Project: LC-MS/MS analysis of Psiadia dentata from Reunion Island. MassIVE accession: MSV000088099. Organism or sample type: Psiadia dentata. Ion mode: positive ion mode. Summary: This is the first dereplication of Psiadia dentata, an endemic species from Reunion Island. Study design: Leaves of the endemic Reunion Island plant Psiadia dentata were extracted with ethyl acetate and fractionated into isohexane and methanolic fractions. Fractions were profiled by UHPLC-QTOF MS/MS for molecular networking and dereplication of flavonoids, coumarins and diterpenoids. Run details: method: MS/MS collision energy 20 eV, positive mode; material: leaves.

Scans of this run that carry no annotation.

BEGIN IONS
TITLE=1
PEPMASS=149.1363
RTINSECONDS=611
149.133 18
147.116 23
145.102 6
133.960 7
124.968 6
123.964 100
121.101 15
120.088 6
119.085 47
117.071 11
107.086 31
105.070 59
100.948 12
99.091 7
95.086 6
93.070 58
91.054 38
81.070 22
79.054 17
69.070 15
64.927 37
55.055 15
END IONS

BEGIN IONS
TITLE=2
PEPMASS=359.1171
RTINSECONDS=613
344.084 75
135.044 100
109.102 38
83.049 35
END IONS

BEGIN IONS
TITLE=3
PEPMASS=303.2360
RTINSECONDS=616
301.216 100
301.070 40
285.221 28
283.205 26
255.210 50
245.190 26
227.179 26
201.163 24
199.148 20
161.133 25
159.117 26
149.133 22
147.117 30
145.101 26
133.101 32
121.102 28
119.086 23
109.101 51
107.086 28
105.070 22
95.085 42
81.070 30
END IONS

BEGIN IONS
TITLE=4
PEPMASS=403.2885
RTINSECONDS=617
317.066 42
315.195 25
302.219 22
301.216 86
297.184 23
284.209 27
283.205 100
273.221 45
265.195 25
255.211 65
243.174 20
225.163 19
199.148 17
185.132 18
159.117 23
147.117 37
145.101 21
109.101 23
107.086 18
95.085 23
83.049 88
55.054 19
END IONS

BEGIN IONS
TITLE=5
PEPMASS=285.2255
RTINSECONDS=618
283.205 100
255.210 47
225.164 57
193.039 68
187.147 33
185.133 32
173.133 32
171.117 32
161.133 33
159.117 49
157.101 33
147.116 60
145.101 49
133.101 47
121.101 57
119.086 62
109.101 45
107.085 46
105.070 50
95.086 67
93.070 35
81.070 44
END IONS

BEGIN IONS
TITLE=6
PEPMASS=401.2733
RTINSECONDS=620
359.113 19
302.220 17
301.216 87
299.201 17
284.209 20
283.206 100
273.222 41
265.195 23
255.211 62
243.175 17
225.164 16
159.117 18
147.117 32
133.101 19
109.101 28
107.086 18
105.070 15
97.065 16
95.085 28
83.049 99
81.070 16
55.055 17
END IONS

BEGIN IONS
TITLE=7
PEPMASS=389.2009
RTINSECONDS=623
387.107 65
305.102 100
287.200 30
273.185 41
269.190 32
257.190 22
255.175 17
245.189 16
243.175 43
234.156 15
233.153 100
229.158 30
227.179 17
225.164 42
217.158 19
215.143 20
211.148 19
187.148 17
161.133 17
109.102 25
101.060 26
83.049 23
END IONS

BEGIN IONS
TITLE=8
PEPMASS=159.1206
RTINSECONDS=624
157.102 24
145.098 13
144.093 66
143.085 10
142.077 33
133.101 22
132.089 9
131.118 17
131.086 100
130.078 30
129.070 45
128.062 8
119.085 48
117.070 38
115.054 10
106.073 8
105.070 99
91.054 22
88.076 8
81.070 6
67.054 7
56.965 7
END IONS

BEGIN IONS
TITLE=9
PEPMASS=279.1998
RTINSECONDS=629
276.165 15
261.185 23
249.184 9
243.174 9
222.157 6
221.154 42
210.048 13
209.044 100
203.143 13
201.164 7
194.021 12
161.133 13
159.117 8
133.101 6
121.101 7
119.086 7
111.081 6
109.101 6
107.086 9
95.085 11
81.070 8
69.070 7
END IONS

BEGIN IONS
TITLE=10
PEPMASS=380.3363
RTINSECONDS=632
380.331 100
279.196 6
262.188 6
261.185 28
259.169 3
249.185 12
243.174 7
233.190 2
231.174 2
222.157 7
221.154 39
215.179 2
203.143 7
201.164 2
201.128 2
185.133 2
167.107 3
111.081 5
109.101 2
101.060 19
95.085 3
83.049 16
END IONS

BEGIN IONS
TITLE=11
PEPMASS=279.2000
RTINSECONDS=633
261.185 35
249.185 15
243.175 14
236.201 17
222.157 10
221.154 62
210.048 12
209.045 100
203.144 18
201.164 15
194.021 13
161.133 17
159.117 12
121.101 11
111.081 10
109.101 13
107.086 17
105.070 10
95.085 19
93.070 12
81.070 14
69.070 10
END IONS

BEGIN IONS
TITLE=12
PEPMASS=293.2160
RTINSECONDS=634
275.201 53
223.060 26
219.174 79
149.096 100
147.117 24
133.101 26
123.117 21
121.101 34
119.086 23
109.101 54
107.086 70
105.070 21
99.081 28
97.101 21
95.086 31
93.070 42
81.070 38
79.054 47
69.070 28
67.055 24
60.045 88
55.055 21
END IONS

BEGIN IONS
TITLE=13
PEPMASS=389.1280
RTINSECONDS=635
389.123 100
387.142 1
375.103 1
374.098 3
359.075 2
327.077 2
319.081 1
306.105 2
305.102 14
273.184 2
255.174 1
243.174 2
233.153 4
225.165 1
215.143 1
201.165 1
161.133 1
109.101 1
101.059 1
95.085 1
83.049 3
55.055 1
END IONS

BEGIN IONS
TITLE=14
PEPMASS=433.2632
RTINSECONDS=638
347.077 26
333.207 22
316.199 22
315.195 100
303.196 33
298.189 16
297.185 70
287.201 16
285.186 29
276.168 13
275.164 70
269.190 17
258.158 11
257.154 65
231.138 14
229.159 11
203.107 23
201.164 13
161.133 16
111.081 15
101.060 44
83.049 94
END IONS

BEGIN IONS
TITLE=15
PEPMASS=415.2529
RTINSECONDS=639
415.248 16
316.200 8
315.196 54
314.212 26
297.204 25
297.185 40
296.201 100
286.217 33
285.185 12
257.154 21
256.170 45
218.154 16
216.139 12
213.164 8
203.107 15
201.164 10
191.126 11
190.123 77
152.107 14
145.101 9
83.049 72
55.055 12
END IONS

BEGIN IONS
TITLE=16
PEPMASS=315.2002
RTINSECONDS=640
297.185 45
287.200 14
269.190 38
257.153 41
251.179 14
241.195 20
238.188 13
237.185 93
201.164 100
199.148 14
187.149 15
173.132 18
159.117 29
149.132 21
147.117 17
145.102 27
133.101 26
119.085 14
109.101 24
107.086 18
95.086 29
81.070 14
END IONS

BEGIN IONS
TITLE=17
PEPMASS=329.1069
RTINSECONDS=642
314.072 100
161.134 4
135.044 21
133.101 6
121.102 11
119.086 7
111.081 26
109.102 7
107.086 9
105.070 5
95.085 11
93.069 7
83.049 12
81.070 5
END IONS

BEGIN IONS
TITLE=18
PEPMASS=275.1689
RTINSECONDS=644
271.048 5
257.154 15
231.138 23
229.159 14
219.175 28
211.148 9
210.048 11
209.045 100
201.163 28
194.021 10
193.038 5
189.007 4
185.133 5
177.128 11
161.132 26
159.117 15
107.086 4
105.070 4
END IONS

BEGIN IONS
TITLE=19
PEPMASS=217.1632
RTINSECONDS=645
177.128 13
175.112 13
163.112 37
159.117 14
149.096 43
137.096 100
135.081 19
123.117 16
123.081 12
121.101 14
121.065 10
119.086 10
111.081 28
109.101 71
109.065 9
107.086 20
105.070 22
97.065 13
95.085 23
93.070 14
81.070 22
69.070 10
END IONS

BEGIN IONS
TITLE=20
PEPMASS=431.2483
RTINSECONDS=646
331.190 17
314.183 18
313.180 86
295.169 25
285.185 26
273.148 17
267.174 13
255.138 12
247.133 17
235.133 11
233.117 21
217.159 37
215.107 14
207.102 14
199.148 22
191.107 11
189.164 10
189.091 11
159.117 20
107.086 11
83.049 100
55.055 22
END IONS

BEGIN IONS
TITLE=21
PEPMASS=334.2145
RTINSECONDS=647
332.110 34
331.108 100
317.087 5
316.084 25
275.163 4
265.107 11
201.164 8
199.148 4
159.117 5
END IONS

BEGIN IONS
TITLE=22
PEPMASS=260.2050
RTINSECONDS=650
260.202 11
219.194 18
218.190 100
202.168 6
201.164 29
160.120 5
159.117 36
145.101 5
END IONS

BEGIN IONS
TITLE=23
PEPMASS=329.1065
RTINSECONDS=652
327.382 6
326.379 22
315.082 20
314.078 100
83.049 41
55.055 9
END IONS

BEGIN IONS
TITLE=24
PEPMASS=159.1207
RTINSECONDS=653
159.117 100
157.101 10
145.098 6
144.094 54
143.085 7
142.078 16
141.069 4
133.101 4
132.090 4
131.118 3
131.085 56
130.077 18
129.070 23
128.062 4
119.086 23
117.070 22
116.062 3
115.054 4
106.073 6
105.070 49
91.054 10
67.055 5
END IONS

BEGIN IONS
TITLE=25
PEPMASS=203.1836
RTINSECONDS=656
201.164 6
161.133 8
160.121 5
159.117 23
148.121 16
147.117 100
145.102 9
133.101 17
131.086 7
121.101 9
119.086 19
109.101 22
107.086 23
105.070 29
95.086 36
93.070 11
91.054 8
81.070 12
79.054 6
69.070 7
67.054 5
55.055 4
END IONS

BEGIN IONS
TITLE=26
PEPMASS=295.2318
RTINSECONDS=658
277.216 44
180.146 12
179.143 100
161.133 18
151.112 22
149.132 17
135.117 42
133.101 15
121.101 30
119.086 15
109.101 17
107.086 25
99.080 47
95.085 30
93.070 29
91.054 11
83.085 13
81.070 34
79.054 16
71.086 43
69.070 14
67.054 14
END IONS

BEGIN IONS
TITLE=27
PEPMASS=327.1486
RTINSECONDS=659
315.082 5
314.078 30
84.053 5
83.049 100
55.055 37
END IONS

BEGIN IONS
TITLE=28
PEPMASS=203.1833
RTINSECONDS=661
203.179 67
201.164 10
161.133 15
159.117 27
148.121 15
147.117 100
145.101 17
133.101 26
123.117 8
121.101 15
119.086 32
109.101 38
107.086 32
105.070 51
96.089 8
95.085 95
93.070 19
91.054 12
81.070 28
79.054 8
69.070 11
67.054 9
END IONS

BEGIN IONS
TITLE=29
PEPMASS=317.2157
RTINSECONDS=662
315.196 31
315.086 64
299.200 36
287.200 35
259.169 100
241.159 28
213.164 19
201.164 21
199.148 41
197.133 23
159.117 26
147.117 23
145.101 22
133.101 37
121.101 35
119.085 28
111.044 71
109.101 29
107.086 32
95.085 25
93.070 23
81.070 22
END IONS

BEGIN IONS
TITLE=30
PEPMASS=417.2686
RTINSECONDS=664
318.214 8
317.211 39
300.204 15
299.200 73
287.200 21
281.190 7
260.172 11
259.169 66
257.154 8
241.158 6
205.122 7
201.164 12
199.148 8
191.107 6
133.101 12
111.044 9
109.101 13
101.060 16
95.086 8
84.053 6
83.049 100
55.055 8
END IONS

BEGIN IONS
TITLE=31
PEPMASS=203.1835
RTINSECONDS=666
161.133 11
159.117 6
148.121 6
147.117 38
145.102 5
133.101 16
123.117 6
121.101 11
119.086 23
109.101 26
107.086 14
106.073 5
105.070 52
96.089 8
95.086 100
93.070 11
91.054 8
81.070 21
69.070 12
67.054 10
55.055 5
END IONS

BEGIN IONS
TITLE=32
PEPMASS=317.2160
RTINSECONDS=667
315.195 19
299.201 31
287.200 30
259.170 100
251.092 19
241.159 30
213.164 26
199.148 43
197.133 22
159.117 22
147.117 21
145.101 19
133.101 38
121.102 28
119.086 23
111.044 91
109.102 30
107.086 36
105.070 22
95.085 35
93.070 35
81.070 30
END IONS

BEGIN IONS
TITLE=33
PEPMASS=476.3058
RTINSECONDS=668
374.233 4
318.214 20
317.211 100
315.195 10
300.203 13
299.201 65
289.216 6
288.203 5
287.200 27
260.173 12
259.169 73
83.049 24
60.045 8
55.054 4
END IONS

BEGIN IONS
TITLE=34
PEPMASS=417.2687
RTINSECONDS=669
332.085 8
331.081 43
317.211 10
315.195 12
300.204 6
299.200 32
297.185 9
288.204 6
287.200 38
260.173 19
259.169 100
257.154 10
217.122 6
205.122 5
191.107 5
133.102 7
111.081 6
109.101 7
101.060 7
95.086 5
83.049 45
55.055 10
END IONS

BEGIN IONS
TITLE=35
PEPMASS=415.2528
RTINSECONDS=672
415.248 13
412.285 9
331.081 6
316.199 6
315.195 31
299.201 14
297.185 12
287.201 18
260.173 8
259.169 42
257.154 7
221.118 10
133.101 9
109.101 11
107.086 4
101.060 5
95.085 7
84.053 4
83.049 100
55.055 16
END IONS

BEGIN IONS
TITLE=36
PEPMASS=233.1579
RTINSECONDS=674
218.130 88
217.159 86
193.122 50
191.143 57
189.164 54
175.112 88
165.128 49
159.117 92
149.133 48
147.117 99
145.101 80
137.096 72
133.102 86
131.085 56
123.081 100
121.101 54
119.086 73
109.102 53
107.086 81
105.070 62
95.085 63
93.070 52
END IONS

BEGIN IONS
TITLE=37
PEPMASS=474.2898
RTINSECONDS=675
318.215 5
317.211 24
315.196 6
300.204 7
299.201 32
297.185 6
288.204 6
287.201 32
260.173 17
259.169 100
257.154 5
83.049 8
END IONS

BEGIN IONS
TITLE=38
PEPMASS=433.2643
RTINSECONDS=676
333.206 11
318.215 4
317.211 17
315.196 18
303.196 5
300.204 7
299.201 31
297.185 11
288.204 8
287.201 37
275.164 18
260.173 20
259.169 100
257.154 19
133.101 5
111.081 8
101.060 15
83.049 33
55.055 7
END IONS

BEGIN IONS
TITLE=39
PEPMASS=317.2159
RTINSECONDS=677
317.211 8
299.201 24
288.204 10
287.201 50
260.173 19
259.169 100
257.154 8
231.138 6
217.123 13
205.123 12
203.107 9
191.107 8
133.101 12
121.101 13
119.086 8
111.081 33
109.101 11
107.086 14
105.070 7
95.085 13
93.070 9
81.070 8
END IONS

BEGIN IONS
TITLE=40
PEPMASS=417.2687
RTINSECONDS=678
331.082 6
317.212 12
315.196 7
300.205 9
299.201 41
297.185 12
288.204 9
287.201 43
260.173 21
259.169 100
257.154 14
219.138 6
217.123 9
205.123 6
191.107 12
133.101 6
111.081 14
109.101 13
107.086 6
101.060 6
95.085 8
83.049 11
END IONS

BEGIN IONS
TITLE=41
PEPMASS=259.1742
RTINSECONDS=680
241.196 19
218.191 14
203.180 9
203.107 8
202.168 17
201.164 100
199.149 9
185.133 7
161.133 8
159.117 16
147.117 8
145.102 15
133.101 9
121.101 14
119.086 12
109.101 10
107.086 29
105.070 19
95.085 17
93.070 18
81.070 13
79.054 7
END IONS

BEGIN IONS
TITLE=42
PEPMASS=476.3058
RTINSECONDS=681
417.264 6
415.249 14
317.208 6
316.199 25
315.195 96
299.199 6
298.189 27
297.185 100
288.204 8
287.200 39
259.170 19
258.157 8
257.154 40
255.138 7
235.133 14
231.138 8
219.138 18
217.123 19
205.123 6
191.107 41
95.085 6
83.049 23
END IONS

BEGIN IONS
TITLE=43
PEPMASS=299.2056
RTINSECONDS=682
297.185 100
255.138 23
243.173 11
241.158 11
241.123 14
217.122 12
201.164 21
199.149 16
173.132 13
161.132 12
159.117 22
147.117 14
145.101 37
133.101 18
121.101 14
119.086 16
109.101 25
107.086 32
105.070 11
95.086 25
93.070 10
81.070 22
END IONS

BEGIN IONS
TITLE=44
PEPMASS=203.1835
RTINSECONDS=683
203.180 62
201.164 23
161.133 27
159.117 19
147.117 66
145.101 20
133.101 40
131.086 13
123.117 20
121.101 26
119.086 67
109.102 62
107.086 33
105.070 100
95.086 86
93.070 28
91.054 23
81.070 42
79.054 10
69.070 32
67.054 19
55.055 16
END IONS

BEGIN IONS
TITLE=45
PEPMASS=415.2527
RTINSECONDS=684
331.081 14
315.195 39
301.216 23
299.200 39
298.189 17
297.185 100
287.200 52
261.185 23
259.169 89
257.153 53
241.195 39
231.138 20
219.138 35
217.122 33
205.122 16
201.164 15
191.107 60
159.117 17
107.085 14
95.086 18
83.049 65
55.055 17
END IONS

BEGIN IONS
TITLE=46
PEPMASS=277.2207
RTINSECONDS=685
260.210 7
259.206 38
241.195 26
231.211 10
229.195 11
219.175 10
209.045 24
202.167 17
201.164 100
199.148 9
161.132 10
159.117 11
145.101 10
133.101 7
121.101 10
111.081 16
109.101 9
107.086 11
105.070 10
95.085 13
93.070 8
81.070 8
END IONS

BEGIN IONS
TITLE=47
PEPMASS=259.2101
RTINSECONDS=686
242.199 6
241.195 28
218.191 6
203.180 7
202.168 22
201.164 100
199.148 10
185.133 7
161.133 6
159.117 12
147.117 7
145.101 11
133.101 9
123.117 7
121.102 16
119.086 12
109.101 14
107.086 27
105.070 27
95.086 21
93.070 17
81.070 18
END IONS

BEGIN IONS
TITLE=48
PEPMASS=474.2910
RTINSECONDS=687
417.264 7
409.201 23
317.211 35
316.198 16
315.195 82
301.216 19
299.200 45
298.188 16
297.185 90
288.204 7
287.200 55
260.172 7
259.169 100
257.153 33
235.133 13
219.138 13
217.122 15
205.122 7
201.164 6
191.107 37
95.085 7
83.049 11
END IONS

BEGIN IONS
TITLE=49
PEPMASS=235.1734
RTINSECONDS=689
207.175 12
189.164 10
179.107 22
175.112 24
165.091 46
154.095 10
153.091 100
151.075 25
147.117 19
139.075 15
137.096 12
133.101 12
125.096 16
119.086 10
111.081 9
109.101 16
107.086 15
105.070 14
97.101 10
95.086 16
83.086 11
81.070 24
END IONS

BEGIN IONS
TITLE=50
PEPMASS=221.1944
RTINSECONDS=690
219.174 100
205.155 4
204.151 17
201.164 5
189.127 5
177.128 7
163.112 11
159.117 6
147.117 6
145.101 4
135.081 5
121.101 5
121.065 7
111.081 15
109.101 8
107.086 6
105.070 5
97.065 8
95.086 9
93.070 5
81.070 7
69.070 17
END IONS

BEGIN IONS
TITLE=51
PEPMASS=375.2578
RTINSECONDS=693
275.201 18
259.206 21
258.193 18
257.190 100
241.195 17
239.179 35
229.195 32
219.175 18
217.159 39
201.163 61
199.148 58
191.143 34
189.164 16
177.128 16
173.132 35
161.132 18
159.117 44
147.117 16
145.101 21
133.101 19
109.101 17
83.049 59
END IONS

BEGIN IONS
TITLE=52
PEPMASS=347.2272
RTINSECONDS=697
345.097 100
333.279 4
330.073 15
201.164 6
195.124 7
161.133 5
147.117 4
135.117 4
133.101 6
133.086 8
109.102 4
107.086 5
95.086 6
89.060 12
59.050 5
END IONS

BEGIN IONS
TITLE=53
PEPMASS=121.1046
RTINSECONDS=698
121.101 13
119.086 15
117.070 6
108.056 7
107.049 6
106.077 8
105.070 39
105.045 15
104.061 7
103.054 19
95.049 12
94.073 6
93.070 73
92.058 7
91.054 100
81.070 37
79.054 53
77.039 13
67.054 10
62.929 12
55.055 23
53.039 22
END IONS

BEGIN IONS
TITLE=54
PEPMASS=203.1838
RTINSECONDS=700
161.133 43
159.117 17
149.133 10
148.121 11
147.117 80
145.101 15
135.117 24
133.101 36
123.117 36
121.101 83
119.086 51
109.101 56
107.086 51
105.070 100
95.086 97
93.070 59
91.054 22
81.070 80
79.054 14
69.070 26
67.054 16
55.055 12
END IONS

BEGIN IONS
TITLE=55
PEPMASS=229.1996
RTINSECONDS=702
187.148 22
174.137 10
173.133 60
161.133 10
159.117 45
148.121 13
147.117 100
145.101 22
135.117 29
133.102 50
131.086 13
121.101 26
119.086 24
109.102 27
107.086 48
105.070 44
95.086 75
93.070 59
91.054 19
81.070 52
79.054 20
67.054 11
END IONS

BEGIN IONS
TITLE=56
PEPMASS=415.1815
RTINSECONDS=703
397.296 6
384.152 13
383.148 64
345.096 17
332.085 16
331.081 100
330.106 22
329.102 87
297.185 5
285.185 5
272.157 11
271.154 56
203.179 5
194.126 6
193.123 38
165.092 7
137.060 7
133.087 5
121.065 5
89.060 5
85.101 8
83.049 7
END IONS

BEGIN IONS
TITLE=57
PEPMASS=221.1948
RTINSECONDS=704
219.175 100
204.151 15
203.180 6
201.164 6
177.127 5
163.112 11
159.117 9
147.117 8
145.101 5
135.081 5
121.101 7
121.065 6
119.086 6
111.081 11
109.101 9
107.086 8
105.070 7
97.065 5
95.086 15
93.070 5
81.070 7
69.070 5
END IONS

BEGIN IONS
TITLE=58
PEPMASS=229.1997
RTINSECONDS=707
227.180 21
213.164 18
187.148 42
185.132 16
173.133 57
159.117 40
148.120 12
147.117 100
145.101 30
135.117 26
133.101 47
131.086 18
121.101 24
119.086 25
109.101 29
107.086 43
105.070 32
95.085 62
93.070 43
91.054 14
81.070 36
79.054 13
END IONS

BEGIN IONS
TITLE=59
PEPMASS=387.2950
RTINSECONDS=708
371.294 32
338.343 30
289.216 74
287.237 100
286.219 31
285.221 34
271.206 54
269.227 50
267.211 23
259.206 49
257.227 21
253.195 23
241.195 22
231.175 32
229.195 26
177.128 25
147.117 19
135.117 20
109.102 26
95.085 24
83.049 64
59.049 33
END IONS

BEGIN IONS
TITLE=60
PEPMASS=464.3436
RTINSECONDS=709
316.090 8
315.087 43
304.236 10
303.232 39
287.237 16
286.225 14
285.222 60
273.222 20
269.227 7
268.214 8
267.211 30
259.206 13
257.226 14
256.215 9
255.211 30
246.194 23
245.190 100
241.196 11
229.196 20
227.180 34
201.164 15
95.085 9
END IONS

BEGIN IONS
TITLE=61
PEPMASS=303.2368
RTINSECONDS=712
286.225 16
285.222 100
267.211 60
259.206 56
257.226 22
255.211 32
245.191 91
241.196 25
227.180 72
225.164 14
201.164 52
191.144 14
185.133 17
159.117 17
147.117 23
145.101 15
133.102 15
121.102 15
109.101 26
107.086 18
95.086 31
81.070 19
END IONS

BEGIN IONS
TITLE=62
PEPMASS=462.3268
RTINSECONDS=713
304.236 9
303.232 44
286.225 15
285.221 67
273.222 19
268.215 6
267.211 35
259.206 17
257.227 15
256.215 5
255.211 29
246.194 19
245.190 100
241.195 12
229.195 8
228.183 6
227.180 34
225.164 4
201.164 14
191.143 6
109.102 5
95.086 8
END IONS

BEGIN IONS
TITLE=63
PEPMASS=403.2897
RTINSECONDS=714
304.236 14
303.232 66
286.225 22
285.221 100
274.225 12
273.222 64
268.215 10
267.211 50
259.206 23
257.227 14
256.214 7
255.211 36
246.194 11
245.190 60
241.195 14
229.196 6
227.180 21
201.164 12
191.144 7
101.060 9
95.086 11
83.049 6
END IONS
